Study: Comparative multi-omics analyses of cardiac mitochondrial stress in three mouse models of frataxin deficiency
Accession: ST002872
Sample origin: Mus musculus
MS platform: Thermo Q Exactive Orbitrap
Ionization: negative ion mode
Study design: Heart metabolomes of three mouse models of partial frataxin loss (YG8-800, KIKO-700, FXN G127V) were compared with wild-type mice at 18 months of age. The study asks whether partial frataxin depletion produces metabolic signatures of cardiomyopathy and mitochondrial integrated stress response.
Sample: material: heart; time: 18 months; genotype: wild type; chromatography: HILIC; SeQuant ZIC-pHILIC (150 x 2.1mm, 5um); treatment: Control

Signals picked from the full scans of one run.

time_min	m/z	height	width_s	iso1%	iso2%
9.10	365.031	1.2e5	39	25	-
9.10	119.947	5.7e4	15	-	-
9.10	263.012	4.7e4	40	-	-
9.10	261.066	3.1e4	13	-	-
9.12	92.975	2.8e5	272	-	-
9.12	126.905	1.6e5	13	-	-
9.12	447.035	5.9e4	38	-	-
9.12	159.077	5.7e4	18	-	-
9.12	176.981	3.8e4	43	-	-
9.12	124.985	2.6e4	11	-	-
9.14	203.029	3.2e4	29	-	-
9.14	474.096	2.8e4	9	-	-
9.16	137.036	2.9e5	18	-	-
9.16	253.055	1.1e5	11	-	-
9.16	226.036	8.9e4	11	-	-
9.16	124.999	6.7e4	6	-	-
9.16	185.022	3.1e4	13	-	-
9.19	250.081	3.7e5	10	9	-
9.19	209.969	2.0e5	10	-	-
9.19	206.994	1.1e5	11	-	-
9.19	332.084	8.5e4	10	-	-
9.19	359.145	6.8e4	8	-	-
9.19	316.058	6.7e4	8	-	-
9.19	392.093	5.3e4	10	-	-
9.19	272.972	5.0e4	8	-	-
9.19	299.007	4.0e4	20	-	-
9.19	228.033	3.1e4	8	-	-
9.21	298.956	1.7e5	10	-	-
9.21	317.018	1.7e5	10	-	-
9.21	310.089	7.3e4	10	-	-
9.21	125.991	7.0e4	10	-	-
9.21	79.957	4.9e4	10	-	-
9.21	182.950	4.7e4	9	-	-
9.21	342.043	3.4e4	11	-	-
9.21	288.998	3.0e4	9	-	-
9.21	336.079	2.7e4	10	-	-
9.21	379.165	2.6e4	8	-	-
9.23	326.122	4.3e4	8	-	-
9.23	414.087	2.8e4	11	-	-
9.23	376.934	2.6e4	6	-	-
